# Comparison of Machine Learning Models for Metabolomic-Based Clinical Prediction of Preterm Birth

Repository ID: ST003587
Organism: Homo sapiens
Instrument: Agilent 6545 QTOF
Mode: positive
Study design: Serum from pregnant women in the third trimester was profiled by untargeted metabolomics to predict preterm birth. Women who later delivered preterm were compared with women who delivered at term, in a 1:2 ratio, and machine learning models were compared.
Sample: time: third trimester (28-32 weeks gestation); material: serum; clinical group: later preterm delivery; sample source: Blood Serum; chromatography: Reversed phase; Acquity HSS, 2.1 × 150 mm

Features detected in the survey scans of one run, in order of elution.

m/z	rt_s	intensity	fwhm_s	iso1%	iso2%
767.952	300	7.2e2	15	-	-
231.122	300	3.1e3	3	-	-
761.448	300	1.9e3	15	33	-
164.557	300	1.3e3	4	-	-
196.094	300	1.3e3	5	-	-
207.098	301	5.9e3	7	-	-
816.481	301	2.1e3	13	80	-
221.114	301	1.9e3	8	-	-
175.073	301	1.7e3	4	-	-
204.104	301	1.2e3	4	-	-
691.413	301	1.1e3	22	-	-
362.189	301	1.6e3	4	38	-
372.224	301	1.3e3	3	-	-
683.425	302	8.0e2	14	-	-
872.013	302	1.6e3	13	131	-
279.119	302	1.9e3	4	-	-
111.080	302	1.7e3	4	-	-
153.090	302	1.2e3	12	-	-
823.485	302	7.2e2	18	-	-
925.548	303	8.0e2	18	-	-
858.506	303	7.1e2	23	-	-
239.088	303	3.4e3	4	12	-
235.093	303	1.9e3	5	-	-
928.549	303	1.2e3	14	-	-
747.439	303	9.2e2	19	64	-
181.084	303	3.5e3	3	-	-
255.120	303	3.4e3	4	13	-
114.091	303	2.2e3	3	-	-
95.086	303	8.4e2	5	-	-
802.479	304	8.5e2	22	82	-
199.094	305	4.6e3	3	9	-
361.182	305	2.0e3	8	-	-
928.048	305	1.6e3	12	-	-
401.176	305	1.2e3	4	19	-
188.070	305	8.3e2	3	-	-
934.552	305	7.4e2	18	-	-
257.171	305	1.9e3	3	-	-
104.044	306	2.5e3	6	-	-
359.166	306	1.2e3	4	-	-
211.027	306	7.5e2	3	-	-
244.107	306	7.3e2	3	-	-
124.557	306	3.6e3	7	-	-
177.088	306	2.8e3	3	9	-
927.548	306	1.8e3	14	-	-
509.291	306	1.7e3	6	30	-
983.080	306	1.3e3	13	125	-
281.174	306	1.2e3	3	-	-
251.184	306	4.5e3	5	13	-
335.137	306	3.0e3	5	15	-
212.059	306	2.6e3	7	10	-
145.070	306	2.6e3	7	-	-
150.089	306	2.2e3	12	-	-
167.594	306	1.3e3	5	22	-
83.085	306	8.3e2	6	-	-
233.114	307	7.6e2	6	-	-
259.151	307	7.9e2	3	-	-
879.521	307	7.5e2	15	-	-
384.203	307	9.1e2	3	33	-
287.145	308	2.2e3	22	-	-
207.062	308	1.4e3	4	-	-
483.292	309	1.5e3	3	27	-
232.985	309	4.2e3	8	8	-
267.994	310	1.7e3	8	-	-
167.070	310	9.4e2	3	-	-
157.133	310	8.1e2	3	-	-
163.549	311	1.2e3	3	-	-
235.093	311	8.7e2	5	-	-
143.035	311	7.4e2	4	-	-
405.208	311	1.8e3	8	-	-
406.215	311	1.1e3	4	-	-
313.125	311	8.8e2	3	-	-
240.120	312	5.0e3	3	-	-
164.104	312	2.3e3	3	-	-
131.085	312	1.3e3	3	-	-
267.155	312	2.5e3	4	14	-
188.083	313	2.4e3	3	-	-
553.317	313	1.1e3	5	29	-
190.081	313	7.2e2	3	-	-
210.110	313	7.1e2	4	-	-
251.124	313	4.5e3	7	-	-
167.106	313	1.6e3	4	-	-
436.258	313	1.5e3	7	-	-
135.044	313	1.3e3	4	-	-
107.512	314	7.2e2	3	-	-
291.111	314	4.3e3	11	13	-
207.158	314	3.8e3	11	12	-
123.057	314	3.2e3	9	-	-
217.106	314	3.4e3	4	11	-
208.130	314	1.1e3	7	-	-
403.192	315	1.6e3	3	-	-
173.080	315	8.7e2	3	-	-
252.124	315	8.4e2	4	-	-
717.757	315	4.2e3	4	65	-
255.120	315	4.0e3	4	13	-
243.119	315	2.0e3	5	-	-
709.775	316	5.9e3	3	73	-
698.784	316	5.2e3	3	70	-
720.766	316	3.6e3	3	68	-
130.123	316	1.5e3	4	-	-
240.149	316	1.3e3	3	-	-
